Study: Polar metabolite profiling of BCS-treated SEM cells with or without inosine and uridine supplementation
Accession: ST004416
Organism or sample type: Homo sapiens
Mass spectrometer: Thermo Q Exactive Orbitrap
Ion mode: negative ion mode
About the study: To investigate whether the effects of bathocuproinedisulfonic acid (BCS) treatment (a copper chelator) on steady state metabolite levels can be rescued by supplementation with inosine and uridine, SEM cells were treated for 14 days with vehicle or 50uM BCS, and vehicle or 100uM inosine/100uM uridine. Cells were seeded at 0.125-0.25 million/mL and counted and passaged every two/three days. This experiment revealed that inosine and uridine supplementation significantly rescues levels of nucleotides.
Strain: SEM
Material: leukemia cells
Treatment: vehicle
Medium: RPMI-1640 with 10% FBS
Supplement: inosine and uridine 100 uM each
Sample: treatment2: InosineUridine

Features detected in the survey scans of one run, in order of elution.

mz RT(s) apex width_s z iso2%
165.998 377 1.8e5 17 - -
290.033 377 1.7e5 12 - -
229.036 377 1.7e5 39 - -
289.029 377 1.6e5 12 - -
263.041 377 1.6e5 16 - -
72.993 377 1.6e5 18 - -
198.987 377 1.3e5 10 - -
361.077 377 1.3e5 8 - -
353.975 377 1.3e5 7 - -
291.053 377 1.2e5 7 - -
594.121 377 1.0e5 14 - -
273.073 377 9.7e4 9 - -
205.036 377 7.9e4 8 - -
460.078 379 1.3e6 18 - -
265.056 379 1.2e6 18 1 -
87.009 379 1.2e6 15 - -
422.062 379 4.5e5 17 - -
469.083 379 4.3e5 22 - -
333.019 379 3.0e5 14 - -
159.031 379 2.8e5 41 - -
143.036 379 2.6e5 12 - -
220.036 379 2.2e5 10 - -
405.028 379 1.7e5 13 - -
121.001 379 1.7e5 35 - -
199.171 379 1.6e5 45 - -
573.092 379 1.5e5 21 - -
345.083 379 1.5e5 14 - -
202.045 379 1.3e5 16 - -
422.075 379 1.2e5 12 - -
431.094 379 1.1e5 10 - -
365.975 379 9.0e4 14 - -
243.051 380 9.9e5 31 - -
218.036 380 6.4e5 10 - -
153.021 380 6.2e5 22 - -
169.015 380 4.1e5 23 - -
162.042 380 4.1e5 44 - -
297.046 380 3.5e5 13 - -
189.091 380 2.1e5 16 - -
367.974 380 1.9e5 25 - -
235.046 380 1.6e5 29 - -
155.036 380 1.3e5 30 - -
183.988 380 1.0e5 16 - -
487.094 381 6.5e5 18 - -
217.036 381 5.1e5 31 - -
109.042 381 3.4e5 6 - -
531.116 381 2.9e5 21 - -
515.088 381 2.6e5 18 - -
425.003 381 2.3e5 12 - -
149.047 381 2.1e5 17 - -
495.062 381 2.0e5 16 - -
186.088 381 1.8e5 17 - -
214.986 381 1.6e5 49 - -
475.070 381 1.5e5 15 - -
212.974 381 1.4e5 14 - -
433.063 381 1.3e5 21 - -
95.014 381 1.2e5 43 - -
248.974 381 1.2e5 9 - -
201.041 382 1.2e6 38 - -
320.043 382 1.0e6 17 - -
375.074 382 8.2e5 17 - -
453.088 382 3.9e5 21 - -
121.031 382 3.3e5 73 - -
151.062 382 2.8e5 23 - -
437.074 382 2.3e5 27 - -
191.013 382 2.1e5 8 - -
367.006 382 1.7e5 35 - -
118.016 382 1.6e5 27 - -
139.005 382 1.5e5 25 - -
458.902 382 1.1e5 9 - -
156.031 382 1.0e5 14 - -
87.009 383 1.2e6 5 - -
293.176 383 3.8e5 71 - -
260.054 383 3.0e5 14 - -
261.050 383 2.4e5 10 - -
129.026 383 1.9e5 5 - -
101.061 383 1.7e5 34 - -
223.025 383 1.5e5 16 - -
177.032 383 1.1e5 13 - -
123.903 383 1.0e5 16 - -
530.120 383 9.5e4 6 - -
374.077 384 2.3e5 15 - -
164.990 384 1.9e5 32 - -
276.072 384 1.6e5 22 - -
182.996 384 1.4e5 14 - -
251.077 384 1.2e5 27 - -
405.047 386 1.1e6 28 - -
215.020 386 1.1e6 19 - -
476.085 386 9.1e5 20 1 -
141.021 386 9.1e5 34 - -
522.077 386 2.4e5 30 - -
214.036 386 1.9e5 21 - -
602.003 386 8.9e4 9 - -
207.035 387 4.1e5 22 - -
421.054 387 4.0e5 14 - -
398.058 387 3.7e5 16 - -
475.088 387 3.0e5 22 - -
199.026 387 2.0e5 23 - -
170.011 387 1.6e5 41 - -
679.019 387 1.5e5 12 - -
261.043 387 1.1e5 10 - -
140.037 387 1.1e5 12 - -
593.117 388 3.6e5 24 - -
574.111 388 1.9e5 14 - -
244.055 388 1.3e5 24 - -
185.047 388 8.2e4 9 - -
575.107 389 6.8e5 16 1 -
424.053 389 4.4e5 21 - -
382.063 389 4.1e5 23 - -
183.031 389 3.6e5 23 - -
295.885 389 3.4e5 31 - -
504.066 389 2.9e5 21 - -
420.058 389 1.2e5 8 - -
112.989 390 1.3e6 21 - -
419.065 390 3.8e5 22 - -
349.058 390 3.5e5 26 - -
478.088 390 2.2e5 29 - -
571.075 390 1.2e5 17 - -
381.989 390 1.1e5 14 - -
505.064 391 1.3e6 20 1 -
71.014 391 5.7e5 10 - -
479.085 391 5.7e5 28 1 -
88.988 391 3.3e5 37 - -
364.053 391 3.3e5 19 - -
178.993 391 2.2e5 49 - -
403.555 391 2.0e5 16 - -
260.049 391 1.9e5 28 - -
411.047 391 1.8e5 23 - -
292.067 391 1.8e5 20 - -
320.062 391 1.6e5 13 - -
173.046 391 1.6e5 37 - -
409.024 391 1.2e5 13 - -
210.034 391 1.2e5 12 - -
134.047 391 1.1e5 13 - -
849.611 391 8.0e4 15 - -
131.036 393 9.9e5 15 - -
297.883 393 2.3e5 31 - -
391.068 393 2.1e5 19 - -
221.031 393 1.6e5 20 - -
334.998 393 1.3e5 10 - -
409.026 393 1.3e5 17 - -
441.052 393 1.1e5 14 - -
163.078 393 8.9e4 15 - -
226.013 393 8.2e4 12 - -
422.996 394 5.9e5 5 - -
257.031 394 4.6e5 17 - -
520.075 394 2.4e5 13 - -
191.057 394 2.2e5 15 - -
820.574 394 1.8e5 38 - -
199.992 394 1.1e5 25 - -
86.033 394 1.1e5 13 - -
169.989 394 1.1e5 15 - -
523.074 395 9.6e5 38 - -
245.971 395 9.5e5 5 - -
260.981 395 8.1e5 6 - -
331.048 395 6.8e5 20 - -
379.006 395 6.6e5 6 - -
257.967 395 6.2e5 12 - -
199.011 395 5.8e5 5 - -
87.885 395 5.0e5 5 - -
242.982 395 4.1e5 7 - -
257.970 395 3.1e5 17 - -
492.080 395 2.8e5 13 - -
394.764 395 2.2e5 20 - -
85.004 395 2.2e5 20 - -
375.038 395 2.2e5 16 - -
223.046 395 2.2e5 25 - -
107.992 395 1.9e5 17 - -
440.085 395 1.8e5 30 - -
96.960 395 1.7e5 9 - -
451.090 395 1.7e5 17 - -
148.995 395 1.6e5 24 - -
192.041 395 1.6e5 12 - -
347.043 395 1.6e5 22 - -
225.041 395 1.5e5 37 - -
248.973 395 1.4e5 8 - -
244.008 395 1.4e5 9 - -
212.998 395 1.4e5 28 - -
459.059 395 1.2e5 23 - -
204.052 395 1.2e5 13 - -
171.104 395 1.1e5 23 - -
181.015 395 1.1e5 15 - -
537.090 395 1.1e5 7 - -
82.030 395 9.6e4 17 - -
145.052 396 2.0e5 19 - -
391.088 396 1.7e5 31 - -
848.606 396 1.5e5 35 - -
432.046 396 1.2e5 10 - -
505.103 396 1.1e5 15 - -
425.057 397 5.1e5 16 - -
433.043 397 4.2e5 10 - -
249.062 397 3.3e5 45 - -
291.008 397 2.6e5 16 - -
403.061 397 1.9e5 17 - -
503.085 397 1.4e5 15 - -
182.996 398 1.0e5 7 - -
404.044 398 9.7e4 9 - -
517.211 398 9.2e4 15 - -
408.047 399 1.4e6 21 - -
261.980 399 1.1e6 5 - -
321.985 399 9.6e5 5 - -
